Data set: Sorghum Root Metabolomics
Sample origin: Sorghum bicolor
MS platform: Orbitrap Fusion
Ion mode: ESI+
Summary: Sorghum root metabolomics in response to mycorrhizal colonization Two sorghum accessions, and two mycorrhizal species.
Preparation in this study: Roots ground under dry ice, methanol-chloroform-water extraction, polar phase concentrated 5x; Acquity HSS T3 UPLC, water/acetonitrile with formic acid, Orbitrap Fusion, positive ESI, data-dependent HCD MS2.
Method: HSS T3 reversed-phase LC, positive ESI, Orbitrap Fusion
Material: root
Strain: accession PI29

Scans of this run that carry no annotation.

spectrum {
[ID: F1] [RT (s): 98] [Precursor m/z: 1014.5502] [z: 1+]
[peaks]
765.6038  3
753.6456  3
358.8341  5
290.8476  68
274.8734  54
251.0307  7
206.8857  100
190.9116  16
122.9240  50
81.9544  3
}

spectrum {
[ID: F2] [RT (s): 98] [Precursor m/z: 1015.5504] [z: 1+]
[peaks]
1006.3494  4
942.4726  4
558.8513  3
358.8353  6
344.9981  15
299.8380  3
292.9348  4
292.8453  23
290.8470  56
276.8706  16
274.8731  63
251.0318  7
208.9725  13
208.8839  30
206.8855  100
192.9077  4
190.9120  20
124.9224  9
122.9241  56
}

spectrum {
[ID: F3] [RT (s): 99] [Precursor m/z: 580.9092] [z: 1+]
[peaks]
344.9982  100
329.0243  16
326.9868  5
208.9718  16
192.9980  6
124.9220  4
122.9236  7
}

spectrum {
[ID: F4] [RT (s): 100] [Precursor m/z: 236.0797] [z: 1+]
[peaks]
236.0790  2
177.0661  19
162.0426  100
149.0109  24
}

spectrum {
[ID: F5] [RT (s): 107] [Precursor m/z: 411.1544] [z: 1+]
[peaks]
184.0636  82
112.0500  69
104.1065  100
}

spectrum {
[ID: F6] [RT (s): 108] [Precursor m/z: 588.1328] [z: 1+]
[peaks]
384.2407  5
341.3412  5
222.0191  100
217.1175  5
184.0632  74
104.1065  15
}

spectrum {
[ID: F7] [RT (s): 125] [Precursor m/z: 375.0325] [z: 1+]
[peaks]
356.8631  2
329.1013  21
315.0856  2
311.0909  37
301.1075  6
299.1302  4
299.0911  100
296.0680  4
285.0747  8
283.0960  63
283.0602  3
279.0647  14
271.0962  5
269.0810  2
268.0726  17
255.1023  3
253.0487  3
251.0697  13
240.0774  15
239.0695  6
236.0461  6
223.0753  4
219.0428  4
212.9618  2
211.0744  11
208.0511  3
205.0485  3
177.0541  5
175.0382  6
163.0390  4
153.0538  3
137.0591  3
127.0384  14
125.0420  2
124.0390  3
86.0961  3
}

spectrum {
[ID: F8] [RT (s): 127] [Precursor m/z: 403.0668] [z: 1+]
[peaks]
360.5213  5
241.0137  100
195.0074  7
173.5144  38
173.4965  11
113.5197  5
}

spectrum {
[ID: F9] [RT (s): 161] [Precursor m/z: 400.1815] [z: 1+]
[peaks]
389.1085  3
278.2556  3
268.1035  64
250.0932  10
249.8404  4
232.0827  8
187.1070  3
178.0726  7
136.0612  100
118.0857  5
}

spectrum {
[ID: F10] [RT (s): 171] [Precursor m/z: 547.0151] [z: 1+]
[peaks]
372.9982  100
354.9871  87
336.9770  43
329.0084  38
310.9976  84
301.0135  13
292.9870  11
285.0194  7
283.0024  42
267.0079  26
264.9932  8
257.0238  11
239.0125  23
235.0028  31
216.9920  31
191.0128  7
173.0023  8
163.0189  5
139.0024  7
118.9951  5
}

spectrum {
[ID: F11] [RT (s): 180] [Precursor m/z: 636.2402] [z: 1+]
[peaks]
460.7735  6
436.0078  6
294.1404  6
221.0918  23
203.0809  99
203.0600  6
195.0655  7
189.8453  6
175.0861  100
158.0594  18
157.0759  13
130.0640  11
}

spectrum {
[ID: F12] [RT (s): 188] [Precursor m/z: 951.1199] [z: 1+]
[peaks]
541.0041  3
492.1393  100
474.1292  18
456.1195  6
444.0383  2
403.0917  5
362.0764  27
344.0645  4
296.8724  3
202.1066  4
193.9181  2
166.7901  2
113.1232  2
86.0681  2
}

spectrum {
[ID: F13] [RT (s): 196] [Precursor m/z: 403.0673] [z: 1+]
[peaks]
257.3928  6
241.0137  100
195.0076  11
173.5169  15
173.4977  10
173.4895  5
170.5246  6
}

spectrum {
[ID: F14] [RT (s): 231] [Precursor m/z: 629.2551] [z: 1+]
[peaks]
205.0971  11
188.0705  100
146.0592  6
144.0813  3
}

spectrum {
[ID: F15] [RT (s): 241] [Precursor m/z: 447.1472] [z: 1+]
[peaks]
447.1472  100
377.3015  4
315.1047  12
285.0764  13
280.9001  5
155.9978  4
143.9185  5
86.0965  8
}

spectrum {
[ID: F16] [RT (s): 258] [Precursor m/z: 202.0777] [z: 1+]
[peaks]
173.5122  21
132.1013  14
86.0959  100
80.3277  4
}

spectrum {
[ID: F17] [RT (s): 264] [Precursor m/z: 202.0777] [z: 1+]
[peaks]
173.5135  14
173.4972  7
147.1999  5
140.1797  4
132.1015  15
125.2233  4
98.5785  5
86.0959  100
}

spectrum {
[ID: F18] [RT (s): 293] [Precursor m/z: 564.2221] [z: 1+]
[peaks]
496.7130  7
465.5163  6
457.1125  7
404.9341  5
384.1599  6
270.0790  48
252.0678  17
251.1080  5
198.0213  100
95.9090  5
}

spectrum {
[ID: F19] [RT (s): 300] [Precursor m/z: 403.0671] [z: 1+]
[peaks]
271.0748  6
268.1156  5
241.0137  100
84.9203  5
}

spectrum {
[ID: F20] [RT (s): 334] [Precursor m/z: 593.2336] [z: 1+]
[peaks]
381.4182  3
277.0729  4
269.0809  15
238.3020  4
227.0914  17
205.0972  10
188.0701  100
181.0493  4
155.0692  10
146.0598  11
118.0651  4
}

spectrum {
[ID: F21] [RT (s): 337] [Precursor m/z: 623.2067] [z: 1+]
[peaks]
332.1286  3
299.0912  33
212.0275  3
205.0965  9
188.0701  100
146.0598  10
}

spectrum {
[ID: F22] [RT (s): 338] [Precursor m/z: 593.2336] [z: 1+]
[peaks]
482.8541  3
472.0599  3
437.0452  3
269.0811  13
227.0913  12
205.0972  10
188.0704  100
155.0700  6
146.0598  11
}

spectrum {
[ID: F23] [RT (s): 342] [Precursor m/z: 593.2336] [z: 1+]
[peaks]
505.3694  2
269.0809  10
227.0911  9
205.0966  8
188.0704  100
181.0490  2
155.0696  5
146.0597  9
}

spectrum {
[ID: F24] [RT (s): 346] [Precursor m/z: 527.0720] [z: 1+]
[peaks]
402.2340  5
378.0229  17
301.7886  6
289.0025  8
277.0005  10
275.9922  100
271.9973  6
215.9709  7
208.1765  5
199.9759  7
188.0702  69
169.9653  8
146.0603  7
123.0439  13
}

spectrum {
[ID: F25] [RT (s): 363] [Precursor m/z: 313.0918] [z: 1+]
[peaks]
193.2577  5
173.5129  16
151.0386  100
148.5194  11
92.5535  5
91.0538  6
83.2443  5
}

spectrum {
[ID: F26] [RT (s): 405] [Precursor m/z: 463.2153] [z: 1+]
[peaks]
463.2146  100
317.1570  11
173.5102  24
89.8289  3
82.5538  3
}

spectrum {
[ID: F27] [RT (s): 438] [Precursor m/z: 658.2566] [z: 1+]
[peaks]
526.2173  13
352.1622  4
220.1437  4
220.1192  100
202.1083  25
148.0613  2
145.0491  4
136.0614  27
127.0383  5
}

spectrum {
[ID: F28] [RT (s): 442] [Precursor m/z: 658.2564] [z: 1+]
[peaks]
526.2151  10
352.1616  4
220.1441  3
220.1190  100
220.0939  2
202.1084  20
145.0495  3
136.0612  28
127.0386  4
103.0380  2
}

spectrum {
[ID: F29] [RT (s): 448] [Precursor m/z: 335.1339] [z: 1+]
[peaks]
173.5027  34
120.0802  100
86.0959  47
83.8278  5
81.8578  5
}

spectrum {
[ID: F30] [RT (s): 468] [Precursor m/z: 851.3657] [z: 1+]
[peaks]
561.7784  3
437.1787  42
393.1890  35
203.0522  100
191.1429  6
173.1320  8
}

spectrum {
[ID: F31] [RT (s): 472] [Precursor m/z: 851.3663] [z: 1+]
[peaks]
811.9755  2
473.4501  2
437.1792  50
393.1885  38
203.0522  100
191.1432  3
173.1322  6
112.1243  2
97.0179  2
88.9794  2
}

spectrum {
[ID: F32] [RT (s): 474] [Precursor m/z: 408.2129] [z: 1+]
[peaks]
297.2567  91
232.8481  76
120.0807  99
86.0958  100
}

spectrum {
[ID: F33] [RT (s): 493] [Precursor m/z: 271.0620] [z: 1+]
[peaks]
271.0598  100
268.1174  4
236.1900  3
181.0313  49
179.0518  4
176.0407  3
149.0592  12
145.0643  7
128.0704  7
121.0277  19
}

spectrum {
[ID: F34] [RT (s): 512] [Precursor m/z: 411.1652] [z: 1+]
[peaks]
297.0755  83
282.0518  9
250.1146  4
237.0030  2
232.1013  3
204.1095  12
203.1066  7
186.9546  2
184.0731  100
124.9996  6
91.0437  2
86.0961  6
85.8756  2
}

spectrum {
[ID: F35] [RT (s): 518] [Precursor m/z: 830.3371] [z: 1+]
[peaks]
424.1182  13
412.1180  27
394.1073  30
376.0969  34
364.0966  20
353.1045  25
348.1030  10
346.0865  47
340.0970  49
339.0529  14
335.0940  20
334.0863  13
322.0860  100
318.0898  10
310.0856  31
309.0779  10
306.0551  13
304.0750  15
298.0857  50
296.0703  17
292.0753  30
286.0852  17
282.0909  15
281.0839  11
280.0757  39
268.0755  89
267.0680  16
264.0804  16
264.0444  12
262.0656  13
250.0646  37
247.9976  53
228.0439  15
215.9712  24
210.0336  19
191.1427  10
}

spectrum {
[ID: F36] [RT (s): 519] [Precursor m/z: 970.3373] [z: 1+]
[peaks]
420.0741  83
403.0464  4
375.0525  19
374.0686  9
359.0591  3
357.0421  21
356.0593  3
333.0417  9
331.0264  100
316.0030  8
315.0311  3
294.0440  3
268.0629  4
248.0368  4
222.0575  4
180.0286  7
}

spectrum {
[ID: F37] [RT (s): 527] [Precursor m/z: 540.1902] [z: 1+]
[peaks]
235.0795  3
223.0418  3
219.1012  100
219.0774  5
209.0805  30
201.7790  3
201.0898  4
189.0903  14
181.0855  18
177.0543  17
174.0676  4
153.0907  7
149.0591  17
110.1452  3
87.0054  3
}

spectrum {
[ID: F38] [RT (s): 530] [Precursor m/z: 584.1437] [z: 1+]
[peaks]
270.0790  4
254.0478  100
209.0263  11
208.0423  8
177.0543  6
153.0178  15
}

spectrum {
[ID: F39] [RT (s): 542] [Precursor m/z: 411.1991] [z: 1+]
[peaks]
395.1101  6
368.1493  44
367.1172  100
366.1332  21
351.1220  52
350.1385  39
336.0981  6
325.1058  6
323.1296  11
323.0909  62
321.1131  13
311.0906  41
309.0742  6
299.0910  25
297.0760  50
285.1100  5
285.0756  19
}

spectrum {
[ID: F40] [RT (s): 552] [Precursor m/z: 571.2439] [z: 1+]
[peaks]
553.1131  16
446.3690  5
433.0932  14
417.0965  10
350.1416  16
349.1590  7
332.1305  6
322.1493  10
309.0759  9
298.1492  8
296.1314  100
296.0954  8
278.1205  41
266.1758  5
263.1510  13
231.0432  5
177.0328  9
145.0603  9
}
